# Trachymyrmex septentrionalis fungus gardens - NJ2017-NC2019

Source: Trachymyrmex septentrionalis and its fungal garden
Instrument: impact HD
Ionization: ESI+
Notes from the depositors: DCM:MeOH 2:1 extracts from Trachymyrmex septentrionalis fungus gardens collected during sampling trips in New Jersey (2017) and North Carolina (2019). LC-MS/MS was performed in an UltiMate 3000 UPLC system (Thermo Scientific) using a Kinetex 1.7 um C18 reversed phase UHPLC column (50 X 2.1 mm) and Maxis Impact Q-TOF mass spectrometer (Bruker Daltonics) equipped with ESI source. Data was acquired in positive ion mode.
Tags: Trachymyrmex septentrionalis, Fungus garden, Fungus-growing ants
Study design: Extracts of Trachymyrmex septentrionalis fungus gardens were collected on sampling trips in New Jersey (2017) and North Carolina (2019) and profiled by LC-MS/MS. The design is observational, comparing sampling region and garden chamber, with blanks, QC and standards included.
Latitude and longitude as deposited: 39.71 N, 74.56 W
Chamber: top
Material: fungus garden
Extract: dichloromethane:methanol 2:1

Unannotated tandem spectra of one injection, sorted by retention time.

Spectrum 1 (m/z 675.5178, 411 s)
strong (>30%): 673.5024 675.5176
medium (5-30%): 319.2135 321.2290 377.2596

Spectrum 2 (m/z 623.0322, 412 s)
strong (>30%): 477.9857 540.0038 623.0316
medium (5-30%): 289.9322 331.9449 351.9521 393.9641 413.9723 415.9668 455.9839 475.9887 541.0059 558.0154
weak (<5%): 290.9151 353.9474 457.9799 478.9842 619.5197

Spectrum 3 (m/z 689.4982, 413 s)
strong (>30%): 559.3593 560.3629 689.4964
medium (5-30%): 319.2143 375.2440 434.2582 447.2672 561.3673 671.4880
weak (<5%): 267.1075 672.4918

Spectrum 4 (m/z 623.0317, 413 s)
strong (>30%): 477.9853 540.0045 558.0150 623.0319
medium (5-30%): 289.9318 331.9447 351.9527 353.9467 393.9639 413.9714 415.9657 455.9818 457.9781 475.9896 541.0079
weak (<5%): 291.9270 333.9396 373.9568

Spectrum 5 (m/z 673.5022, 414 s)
strong (>30%): 673.5021
medium (5-30%): 319.2144 375.2429 671.4867
weak (<5%): 109.0734 303.2178 320.2167 321.2298 337.2646 376.2448 377.2578 378.2607 670.4734

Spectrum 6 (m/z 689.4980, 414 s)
strong (>30%): 559.3593 560.3622
medium (5-30%): 319.2143 561.3685 671.4887 689.4982
weak (<5%): 375.2437 447.2668

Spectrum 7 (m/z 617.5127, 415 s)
strong (>30%): 540.0034 615.4597
medium (5-30%): 153.1049 251.2224 279.2204 319.2136 393.9630 413.9714 415.9681 455.9838 475.9902 477.9843 558.0152 599.4647
weak (<5%): 183.1183 320.2160 337.2252 457.9762

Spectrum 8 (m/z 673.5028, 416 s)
strong (>30%): 671.4873 673.5023
medium (5-30%): 319.2142 375.2436
weak (<5%): 320.2164 376.2477 377.2588

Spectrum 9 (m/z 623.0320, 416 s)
strong (>30%): 477.9853 540.0038 623.0315
medium (5-30%): 289.9306 331.9436 351.9506 393.9637 413.9705 415.9653 455.9831 457.9781 475.9899 541.0052 558.0143
weak (<5%): 353.9468 395.9618

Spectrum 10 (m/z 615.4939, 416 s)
strong (>30%): 153.1037 251.2254 279.2195 319.2148 321.2265 337.2244
medium (5-30%): 93.0388 95.0565 109.0726 121.0744 135.0923 183.1198 317.1997 320.2169 333.1974 335.2116 411.3509 613.4420

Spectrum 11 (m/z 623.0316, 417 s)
strong (>30%): 477.9854 540.0038 623.0317
medium (5-30%): 289.9309 331.9450 351.9498 393.9646 413.9699 415.9663 455.9832 457.9795 475.9899 541.0064 558.0151
weak (<5%): 269.9220 290.9142 353.9475 395.9589

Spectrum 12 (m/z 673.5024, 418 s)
strong (>30%): 671.4869 673.5013
medium (5-30%): 319.2146 375.2432

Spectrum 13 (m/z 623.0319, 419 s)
strong (>30%): 477.9859 540.0043 623.0317
medium (5-30%): 331.9448 351.9529 393.9638 413.9721 415.9673 455.9832 457.9781 475.9907 541.0071 558.0167
weak (<5%): 125.9660 289.9308 290.9169

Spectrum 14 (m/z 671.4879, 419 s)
strong (>30%): 671.4869
medium (5-30%): 319.2138 375.2439
weak (<5%): 95.0565 109.0740 153.1052 212.1483 231.1557 259.1519 279.2173 303.2202 320.2177 337.2627 376.2453 377.2506 668.4777 669.4763

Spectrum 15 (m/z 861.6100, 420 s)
strong (>30%): 212.1479 429.3695 729.4561 731.4696 859.5941 861.6107
medium (5-30%): 208.1154 430.3703 547.3544 562.4082 617.3699 703.4789 730.4620 732.4764 771.5049 824.6401 841.5851 858.5931

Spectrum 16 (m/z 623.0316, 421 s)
strong (>30%): 477.9860 540.0043 623.0313
medium (5-30%): 289.9314 331.9437 351.9504 393.9640 413.9703 415.9665 455.9839 457.9779 475.9896 541.0072 558.0153
weak (<5%): 269.9235 290.9157 353.9471 559.0193

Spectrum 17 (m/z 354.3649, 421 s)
strong (>30%): 284.2830 354.3640
medium (5-30%): 285.2855
weak (<5%): 88.0460 102.0628

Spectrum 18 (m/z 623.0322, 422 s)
strong (>30%): 477.9856 540.0034 623.0314
medium (5-30%): 269.9229 289.9322 331.9458 351.9524 353.9471 393.9629 413.9714 415.9656 455.9822 457.9807 475.9897 541.0065 558.0152
weak (<5%): 290.9159 373.9584

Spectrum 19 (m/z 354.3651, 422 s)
strong (>30%): 284.2824 354.3642
medium (5-30%): 285.2859
weak (<5%): 312.3228

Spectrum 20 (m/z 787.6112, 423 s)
strong (>30%): 599.5037 787.6117
medium (5-30%): 125.0703 171.0806 184.0554 189.0950 227.1121 245.1235 277.2014 279.2203 525.4630 544.4767 600.5076 615.5030 675.5173 769.6018 770.6031 785.5732

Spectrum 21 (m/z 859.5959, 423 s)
strong (>30%): 729.4580 730.4612 857.6075 859.5949
medium (5-30%): 208.1156 212.1474 300.1711 545.3486 546.3503 562.4108 617.3669 659.4510 701.4638 731.4724 840.6261 841.5786 842.5934 856.6129

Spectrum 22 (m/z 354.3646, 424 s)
strong (>30%): 284.2824 354.3645
medium (5-30%): 285.2872
weak (<5%): 88.0454 102.0620

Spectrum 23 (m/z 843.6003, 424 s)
strong (>30%): 843.5978
medium (5-30%): 545.3423 547.3585 713.4612 841.5830
weak (<5%): 212.1485 277.2023 319.2144 529.3525 548.3605 655.4878 657.5013 714.4634 755.5105 825.5876 826.5939 827.6049 840.6030

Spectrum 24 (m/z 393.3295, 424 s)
strong (>30%): 109.0010 127.0138
medium (5-30%): 71.0519 81.0389 95.0578 107.0567 109.0742 115.0112 121.0752 128.0156 141.0307 155.0466 169.0643 183.0825 197.1012 211.1158 253.1641
weak (<5%): 133.0760

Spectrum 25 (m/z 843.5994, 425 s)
strong (>30%): 843.6002
medium (5-30%): 319.2154 545.3442 547.3593 655.4901 713.4641 841.5834
weak (<5%): 212.1466 337.2608 529.3486 546.3470 548.3636 714.4651 715.4811 825.5944 826.6016 827.6077 840.5807

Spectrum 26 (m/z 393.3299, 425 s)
strong (>30%): 109.0004 127.0139
medium (5-30%): 95.0558 97.0712 107.0576 109.0726 115.0130 121.0749 141.0326 145.0788 155.0479 169.0648 183.0830 197.0989 211.1181 225.1313 239.1481 267.1808

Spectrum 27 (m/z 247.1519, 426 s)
strong (>30%): 124.0613
medium (5-30%): 107.0309 125.0638 148.0637 165.0905

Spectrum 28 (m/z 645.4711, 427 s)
strong (>30%): 331.2143 335.2087 515.3301 645.4710
medium (5-30%): 207.0818 221.0989 235.1151 275.1503 319.1408 319.2152 333.2308 347.2099 349.2270 391.2393 516.3334 517.3422 643.4510 643.4886

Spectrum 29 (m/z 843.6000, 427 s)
strong (>30%): 841.5844 843.5986
medium (5-30%): 319.2131 545.3449 547.3589 655.4933 713.4615
weak (<5%): 212.1485 529.3481 546.3438 565.3649 711.4436 712.4474 714.4622 715.4725 753.4979 825.5782 840.5959

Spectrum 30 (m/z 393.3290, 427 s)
strong (>30%): 109.0002 127.0138
medium (5-30%): 93.0416 95.0570 107.0596 109.0750 115.0129 137.1091 141.0299 155.0508 159.0956 169.0656 183.0832 197.0991 211.1174 225.1327 253.1657 267.1811
